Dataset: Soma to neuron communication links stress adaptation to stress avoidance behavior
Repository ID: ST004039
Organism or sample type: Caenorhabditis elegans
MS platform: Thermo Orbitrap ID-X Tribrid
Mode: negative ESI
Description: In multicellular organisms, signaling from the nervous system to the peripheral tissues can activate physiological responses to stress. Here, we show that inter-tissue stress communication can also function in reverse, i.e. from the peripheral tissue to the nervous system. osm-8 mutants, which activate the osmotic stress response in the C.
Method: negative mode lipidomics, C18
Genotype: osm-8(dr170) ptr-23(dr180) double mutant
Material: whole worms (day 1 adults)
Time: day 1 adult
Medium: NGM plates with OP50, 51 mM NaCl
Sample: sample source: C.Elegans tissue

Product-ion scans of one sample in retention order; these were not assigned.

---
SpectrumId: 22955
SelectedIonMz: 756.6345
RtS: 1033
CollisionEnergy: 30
mzs: [131.036,133.051,279.234,281.249,295.264,296.268,307.266,460.320,478.330]
intensities: [363,498,647,370,10000,743,725,427,829]

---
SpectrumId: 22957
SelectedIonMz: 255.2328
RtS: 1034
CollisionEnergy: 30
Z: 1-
mzs: [255.161,255.199,255.233,255.259,255.287,255.303]
intensities: [102,629,10000,204,63,68]

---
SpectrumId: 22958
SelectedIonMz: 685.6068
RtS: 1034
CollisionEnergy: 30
mzs: [253.217,254.221,339.331,340.330,381.355,382.366,383.372,394.368,395.372,577.568,589.575,607.581,623.582,624.588,625.591,626.592]
intensities: [743,385,301,494,298,842,1010,520,805,260,362,291,698,1409,10000,539]

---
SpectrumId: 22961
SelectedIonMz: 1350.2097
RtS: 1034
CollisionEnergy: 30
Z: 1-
mzs: [242.091,340.955,622.582,623.586,624.588,625.595,663.592,664.596,665.601,666.606,681.602,682.608,682.741,683.610,684.611,723.613,724.617,725.621,726.624,727.635,1180.191]
intensities: [275,284,1055,1046,1014,518,760,1613,1234,575,2866,5747,273,4919,1975,5059,9985,10000,4399,369,291]

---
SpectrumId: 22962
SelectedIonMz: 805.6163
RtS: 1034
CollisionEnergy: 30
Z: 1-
mzs: [129.056,140.012,281.249,403.176,512.074,551.542,552.548,553.020,571.520,573.525,663.450,663.593,664.600,681.605,682.611,723.615,723.783,724.618,745.599,746.599,805.609]
intensities: [4321,275,302,219,250,2104,349,221,273,1134,359,5615,1104,7861,1351,10000,388,2007,5181,843,594]

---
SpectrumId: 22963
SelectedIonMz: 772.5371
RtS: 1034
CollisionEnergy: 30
mzs: [140.012,148.952,253.217,267.234,281.249,282.252,295.266,309.279,311.296,325.310,339.326,508.341]
intensities: [509,3975,1716,451,10000,428,424,257,3401,245,526,499]

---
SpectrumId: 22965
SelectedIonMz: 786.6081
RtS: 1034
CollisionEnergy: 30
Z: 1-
mzs: [100.933,101.934,158.976,160.980,230.086,516.279,604.377]
intensities: [10000,6807,5112,4534,4644,5146,3870]

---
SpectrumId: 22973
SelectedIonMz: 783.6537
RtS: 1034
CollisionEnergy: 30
mzs: [97.066,100.933,101.024,101.934,102.932,158.975,159.066,159.976]
intensities: [448,10000,233,2440,241,6626,520,2382]

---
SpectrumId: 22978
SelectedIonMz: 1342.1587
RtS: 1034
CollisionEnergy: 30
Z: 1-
mzs: [145.688,151.456,177.495,269.249,718.577]
intensities: [866,892,972,10000,3733]

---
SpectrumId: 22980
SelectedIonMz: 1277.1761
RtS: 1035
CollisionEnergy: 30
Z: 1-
mzs: [139.016,145.828,268.577,427.942]
intensities: [10000,9199,8530,8550]

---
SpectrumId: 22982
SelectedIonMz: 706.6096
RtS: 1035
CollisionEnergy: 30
mzs: [83.025,112.985,180.844,461.902]
intensities: [10000,887,561,522]

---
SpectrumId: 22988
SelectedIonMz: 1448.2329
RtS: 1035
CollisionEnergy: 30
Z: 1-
mzs: [281.248,541.690,663.591,681.601,682.606,723.614,723.763,724.619,1304.988]
intensities: [1008,538,1138,4551,848,10000,828,986,514]

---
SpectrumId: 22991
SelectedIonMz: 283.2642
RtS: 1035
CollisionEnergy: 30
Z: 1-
mzs: [201.026,283.264]
intensities: [60,10000]

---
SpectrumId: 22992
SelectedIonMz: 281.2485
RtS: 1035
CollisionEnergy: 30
mzs: [84.263,281.249]
intensities: [145,10000]

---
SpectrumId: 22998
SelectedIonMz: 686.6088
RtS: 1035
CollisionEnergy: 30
mzs: [142.861,254.221,340.329,382.362,383.372,384.374,395.370,624.587,625.591,626.595]
intensities: [527,901,603,746,833,969,1154,1561,2615,10000]

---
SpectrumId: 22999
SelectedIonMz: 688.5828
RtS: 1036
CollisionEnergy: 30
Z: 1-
mzs: [73.468,77.683,84.504,87.008,94.775,254.928,308.693]
intensities: [8784,8931,8306,10000,8579,9365,9419]

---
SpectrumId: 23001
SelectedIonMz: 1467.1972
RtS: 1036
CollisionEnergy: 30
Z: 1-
mzs: [281.250,478.330,742.574,1155.373]
intensities: [10000,2446,4944,1549]

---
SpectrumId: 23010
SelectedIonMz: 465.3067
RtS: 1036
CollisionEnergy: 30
mzs: [59.014,85.912,185.937,385.687,391.259,405.290]
intensities: [10000,1243,1405,1467,1399,2529]

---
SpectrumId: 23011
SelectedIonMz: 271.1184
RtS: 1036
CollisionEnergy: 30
mzs: [64.065,74.986,92.126,271.121]
intensities: [3325,3157,3284,10000]

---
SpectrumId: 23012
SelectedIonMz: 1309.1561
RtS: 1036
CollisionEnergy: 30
mzs: [227.106,288.300,300.006,623.584,624.584,673.820,926.025]
intensities: [4629,4331,4360,10000,9399,4431,5044]

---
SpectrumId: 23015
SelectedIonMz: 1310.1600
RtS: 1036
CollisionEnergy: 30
mzs: [175.158,212.810,426.027,476.205,546.413,988.042]
intensities: [9409,9644,8311,9087,10000,9170]

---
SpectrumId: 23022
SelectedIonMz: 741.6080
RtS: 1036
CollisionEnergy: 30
mzs: [117.020,117.056,119.035,281.249,295.264,460.319,478.330]
intensities: [450,291,245,10000,2188,431,941]

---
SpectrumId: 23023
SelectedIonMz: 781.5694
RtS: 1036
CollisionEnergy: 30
mzs: [97.066,98.939,100.933,101.024,112.986,113.061,115.921,156.982,157.051,158.975,159.066,781.578]
intensities: [423,850,10000,360,527,314,259,659,912,7319,355,387]

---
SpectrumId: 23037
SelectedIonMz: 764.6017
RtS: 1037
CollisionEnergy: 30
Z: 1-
mzs: [141.017,143.035,210.323,583.309]
intensities: [10000,7065,2079,2568]

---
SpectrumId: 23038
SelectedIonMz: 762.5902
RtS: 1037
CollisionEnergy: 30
mzs: [80.676,139.007,143.311]
intensities: [2073,10000,2421]

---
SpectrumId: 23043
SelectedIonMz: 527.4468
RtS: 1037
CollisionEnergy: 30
mzs: [59.014,382.390,442.843,510.518,527.448]
intensities: [466,417,472,432,10000]

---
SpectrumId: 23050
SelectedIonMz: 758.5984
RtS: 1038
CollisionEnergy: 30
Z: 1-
mzs: [241.405,375.808,428.499,690.767]
intensities: [9556,8994,9248,10000]

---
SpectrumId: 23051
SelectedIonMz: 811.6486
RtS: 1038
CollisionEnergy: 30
mzs: [143.072,281.250,305.250,306.251,336.770,378.122,642.810]
intensities: [10000,6978,5732,5503,3125,3965,4062]

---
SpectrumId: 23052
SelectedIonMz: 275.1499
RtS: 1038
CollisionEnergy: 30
mzs: [59.014,90.079,266.165,275.152]
intensities: [10000,4561,3723,8218]

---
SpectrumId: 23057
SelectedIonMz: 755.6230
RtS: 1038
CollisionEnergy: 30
mzs: [295.264,307.267,396.673,626.583]
intensities: [10000,2367,2009,2433]

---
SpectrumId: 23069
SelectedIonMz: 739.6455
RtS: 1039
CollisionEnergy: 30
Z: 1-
mzs: [81.880,83.025,263.921,511.366]
intensities: [5825,10000,7783,6284]

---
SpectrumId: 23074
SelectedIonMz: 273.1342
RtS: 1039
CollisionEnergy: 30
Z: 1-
mzs: [59.014,87.009,111.113,213.077,273.136]
intensities: [10000,3257,1875,5928,8833]

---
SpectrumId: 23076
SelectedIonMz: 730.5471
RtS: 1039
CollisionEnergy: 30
mzs: [98.082,267.233,269.249,281.248,282.252,448.319,466.331,654.603]
intensities: [287,533,363,10000,768,522,876,1394]

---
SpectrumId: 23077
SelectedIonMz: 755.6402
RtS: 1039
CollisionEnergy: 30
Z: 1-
mzs: [295.265,307.265,555.990,577.735,618.833]
intensities: [10000,5381,2722,2744,3103]

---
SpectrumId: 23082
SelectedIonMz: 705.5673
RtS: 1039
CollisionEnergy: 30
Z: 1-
mzs: [91.038,122.212,137.738,149.722,220.297,240.734]
intensities: [10000,9531,9038,8530,9224,8413]

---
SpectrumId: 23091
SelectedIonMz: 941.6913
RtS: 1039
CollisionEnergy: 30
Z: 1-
mzs: [139.817,141.017,142.021,145.103,168.043,266.714,741.155,785.651,786.662]
intensities: [243,10000,303,274,406,295,290,2917,544]

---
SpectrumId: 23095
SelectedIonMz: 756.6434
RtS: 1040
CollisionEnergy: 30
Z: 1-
mzs: [92.934,126.121,149.149,239.301,279.235,281.250,295.264,307.266,696.664]
intensities: [1134,1222,1560,1229,1748,3755,10000,3569,1687]

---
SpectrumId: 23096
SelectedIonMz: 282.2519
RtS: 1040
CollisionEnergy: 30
mzs: [83.068,87.010,116.119,129.081,201.027,282.252]
intensities: [598,632,673,736,931,10000]

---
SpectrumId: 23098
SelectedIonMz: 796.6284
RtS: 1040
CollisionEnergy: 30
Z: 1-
mzs: [141.017,173.046,317.803,654.609]
intensities: [10000,1147,614,1469]

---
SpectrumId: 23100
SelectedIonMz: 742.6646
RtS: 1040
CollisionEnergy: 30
mzs: [87.009,281.249,282.254,295.264,296.268,446.305,464.313,478.329]
intensities: [489,4429,313,10000,631,428,871,399]
